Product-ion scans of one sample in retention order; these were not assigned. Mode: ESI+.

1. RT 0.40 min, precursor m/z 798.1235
160.0764 100
161.0797 11
177.1024 16
178.1065 2
622.0293 18
623.0279 3

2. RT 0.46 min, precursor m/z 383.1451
160.0763 100
161.0789 11
177.1019 7
203.0530 24
204.0572 5
213.1259 3

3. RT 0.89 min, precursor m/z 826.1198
146.0606 2
188.0708 30
189.0756 3
203.0544 6
205.0977 11
206.0990 2
539.9980 2
622.0290 100
623.0331 17
624.0372 2

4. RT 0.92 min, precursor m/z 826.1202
146.0609 2
188.0706 27
189.0740 4
203.0531 3
205.0982 13
206.1006 3
622.0287 100
623.0336 17

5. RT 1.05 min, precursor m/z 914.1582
293.1373 100
294.1410 13
311.1480 5
644.0137 55
645.0111 12

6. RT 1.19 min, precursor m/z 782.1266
144.0811 100
145.0867 16
161.1086 22
162.1117 7
622.0302 26
623.0272 3

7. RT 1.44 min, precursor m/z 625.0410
393.9704 2
475.9942 2
477.9901 4
540.0067 10
558.0167 4
622.0292 100
623.0317 18

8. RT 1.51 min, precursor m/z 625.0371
393.9706 2
475.9940 3
477.9894 5
540.0057 11
558.0162 4
622.0289 100
623.0319 18

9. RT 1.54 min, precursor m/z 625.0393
393.9708 2
455.9895 2
475.9942 3
477.9897 4
540.0063 11
558.0167 4
622.0289 100
623.0322 19

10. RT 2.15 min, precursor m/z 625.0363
393.9705 2
455.9872 2
475.9940 3
477.9893 4
540.0059 12
558.0161 4
622.0291 100
623.0322 17

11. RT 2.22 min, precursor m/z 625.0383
393.9708 2
455.9888 2
475.9945 3
477.9888 4
540.0063 11
558.0166 4
622.0292 100
623.0329 18

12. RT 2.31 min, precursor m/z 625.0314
393.9704 2
455.9869 2
475.9944 2
477.9894 4
540.0065 11
558.0172 4
622.0289 100
623.0318 17

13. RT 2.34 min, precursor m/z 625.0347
393.9714 3
455.9870 2
475.9932 3
477.9899 5
540.0055 11
558.0162 4
622.0292 100
623.0320 18

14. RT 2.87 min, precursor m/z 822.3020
142.0886 8
145.0277 7
160.0952 11
177.0552 100
178.0593 15
321.0971 10
339.1052 10
340.1142 5
498.1951 10
622.0388 4
822.3003 7

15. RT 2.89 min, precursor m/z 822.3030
117.0375 7
142.0871 9
145.0279 8
160.0990 11
177.0548 100
178.0605 10
203.0551 9
321.0961 9
339.1090 13
480.1975 5
498.1950 7
499.1955 4
644.0137 4
822.3079 8

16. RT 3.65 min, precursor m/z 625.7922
331.9567 2
393.9721 5
413.9750 3
415.9721 3
455.9889 2
457.2057 4
457.7077 4
475.9921 4
476.9958 2
477.9910 5
535.7611 8
536.2643 6
536.7662 3
540.0045 10
541.0103 9
558.0198 3
559.0142 2
616.7924 2
617.2911 2
622.0295 56
623.0322 100
624.0337 17
625.7899 2

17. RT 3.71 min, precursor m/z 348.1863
112.1144 3
123.0446 100
124.0470 8
129.1391 3
137.0598 4
165.0547 14
202.1100 3
222.1132 70
223.1174 6
224.1203 2
293.1855 28
294.1885 4
303.0507 15
341.0072 2

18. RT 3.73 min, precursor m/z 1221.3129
129.0551 2
303.0508 100
304.0536 16
305.0547 3
465.1035 16
466.1077 4
611.1596 3

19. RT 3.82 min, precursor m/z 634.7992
115.0393 4
133.0518 3
135.0804 3
145.0510 4
161.1280 3
255.2104 8
331.1058 7
415.0672 4
430.3326 6
435.2808 3
457.2058 54
457.7077 25
458.2059 13
458.7118 4
527.2586 4
535.7625 100
536.2642 61
536.7621 10
537.2651 7
544.7678 11
545.2701 8
545.7711 4
557.2600 3
565.7841 3
592.3849 11
593.3830 4
607.7876 4
608.2904 3
610.4004 6
611.3915 3
616.7844 13
617.2893 22
625.7916 24
626.2951 18
626.8005 8
633.1445 18

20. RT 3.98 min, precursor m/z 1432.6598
1268.5840 5
1271.5956 4
1372.6460 9
1373.6299 7
1432.6571 100

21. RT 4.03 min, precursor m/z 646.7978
85.0288 5
127.0390 8
145.0500 10
161.1334 5
255.2102 5
273.2218 5
362.8315 6
382.8391 7
412.3221 9
430.3319 9
457.2066 40
457.7087 20
458.2099 5
472.3430 5
512.2428 11
512.7446 8
518.2470 5
526.7559 47
527.2573 32
527.7581 14
535.7610 100
536.2628 63
536.7651 22
537.2674 5
556.7669 17
557.2685 10
565.7709 27
566.2727 16
566.7738 6
574.3747 5
592.3852 23
593.3873 5
616.7880 52
617.2896 34
617.7913 13
646.7968 48

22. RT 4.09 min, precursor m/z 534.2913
85.0286 3
91.0405 3
127.0409 5
133.0506 4
140.1095 4
145.0508 13
146.0536 5
147.1161 8
149.0980 4
159.1141 3
161.1344 11
162.1335 5
163.0552 7
173.1316 3
255.2124 15
256.2148 4
273.2215 8
274.2250 4
287.0506 3
414.3373 15
415.3409 7
430.3287 10
431.3362 4
432.3485 9
433.3475 5
435.2746 5
448.3452 8
457.2059 100
457.7079 34
458.2098 5
479.1422 4
519.2495 4
526.7507 5
527.7641 81
528.2664 29
528.7646 4

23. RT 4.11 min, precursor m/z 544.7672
85.0294 2
115.0391 3
121.0659 2
133.0511 3
145.0493 6
147.1169 3
156.1018 2
161.1332 13
163.0595 2
255.2106 9
273.2195 5
430.3306 13
431.3335 4
435.2744 3
448.3420 9
449.3460 3
457.2055 48
457.7079 28
458.2120 10
458.7093 2
512.2432 4
512.7433 3
526.7565 3
527.2576 4
527.7620 7
535.7614 100
536.2635 72
536.7642 22
537.2634 4
544.7673 8

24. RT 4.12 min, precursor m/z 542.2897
85.0292 2
97.0288 2
105.0703 2
115.0399 3
121.0647 3
127.0361 3
133.0493 3
145.0484 6
145.1012 2
147.1179 3
161.1322 11
162.1363 3
163.0386 2
163.0580 3
255.2115 6
256.2136 3
273.2197 4
414.3290 2
430.3326 12
431.3348 2
432.3422 2
435.2809 3
448.3394 8
449.3439 3
457.2071 74
457.7066 16
458.2089 6
512.2445 3
526.7524 5
527.2534 2
527.7588 4
535.7604 100
536.2654 39
536.7645 14

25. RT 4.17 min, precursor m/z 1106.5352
145.0491 6
163.0399 7
253.1973 6
410.3015 7
488.3385 6
1028.5052 7
1046.5162 46
1047.5171 22
1048.5262 24
1049.5414 9
1088.5414 6
1106.5404 100

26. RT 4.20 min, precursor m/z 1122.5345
133.0489 4
145.0513 7
163.0611 7
196.0979 7
210.1147 6
255.2142 6
273.2233 11
426.3020 13
444.3116 22
445.3139 10
504.3272 4
606.3616 10
666.4013 5
1062.5083 53
1063.5145 34
1064.5188 12
1104.5240 5
1107.5168 4
1122.5317 100

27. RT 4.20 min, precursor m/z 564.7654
97.0296 2
121.0656 5
135.0799 2
145.0507 4
161.1323 5
255.2109 4
430.3332 5
457.2061 42
457.7082 16
458.2090 5
490.3540 7
491.3568 2
512.2429 11
512.7443 5
517.7516 2
518.2454 3
526.7559 41
527.2570 18
527.7578 7
528.2603 2
535.7613 100
536.2640 45
536.7644 19
537.2660 4
556.7675 8
557.2695 4
557.7701 2

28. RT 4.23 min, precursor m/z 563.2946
121.0649 5
133.0515 2
135.0798 2
145.0499 6
147.0805 2
161.1326 6
165.0911 2
255.2102 5
273.2206 2
430.3320 6
431.3346 2
457.2053 41
457.7076 14
458.2111 3
490.3549 6
491.3587 2
512.2422 11
512.7451 5
518.2474 3
526.7556 41
527.2575 17
527.7599 4
535.7609 100
536.2625 36
536.7641 11
556.7664 10
557.2685 3

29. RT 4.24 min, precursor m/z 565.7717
97.0287 4
115.0398 4
121.0654 7
127.0388 5
135.0812 3
145.0510 5
147.0795 3
147.1171 3
161.1316 9
163.0629 4
165.0923 2
255.2105 8
273.2171 3
412.3219 3
430.3313 6
431.3344 3
457.2062 52
457.7080 26
458.2092 9
479.1381 3
490.3522 8
512.2446 10
512.7438 10
518.2429 4
526.7564 41
527.2585 30
527.7581 9
528.2612 3
535.7609 100
536.2631 71
536.7653 22
537.2661 5
556.7643 9
557.2709 7
557.7726 3
565.7723 23

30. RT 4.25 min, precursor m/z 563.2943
85.0275 3
110.0614 3
121.0631 7
127.0396 4
135.0789 3
145.0490 7
149.0934 3
161.1340 8
255.2137 4
273.2237 3
383.2994 3
430.3317 8
435.2777 3
457.2074 49
457.7068 16
458.2176 3
479.1340 3
490.3553 5
491.3503 4
512.2426 13
513.2480 3
517.7557 8
518.2347 4
518.7419 4
526.7562 39
527.2639 18
527.7564 8
535.7596 100
536.2631 42
536.7657 11
556.7692 5
557.2656 4

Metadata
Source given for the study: food metagenome
MS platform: maXis
Run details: material: tomato; extract: ethanol; method: C18 reversed-phase UHPLC, maXis Impact, positive mode
Data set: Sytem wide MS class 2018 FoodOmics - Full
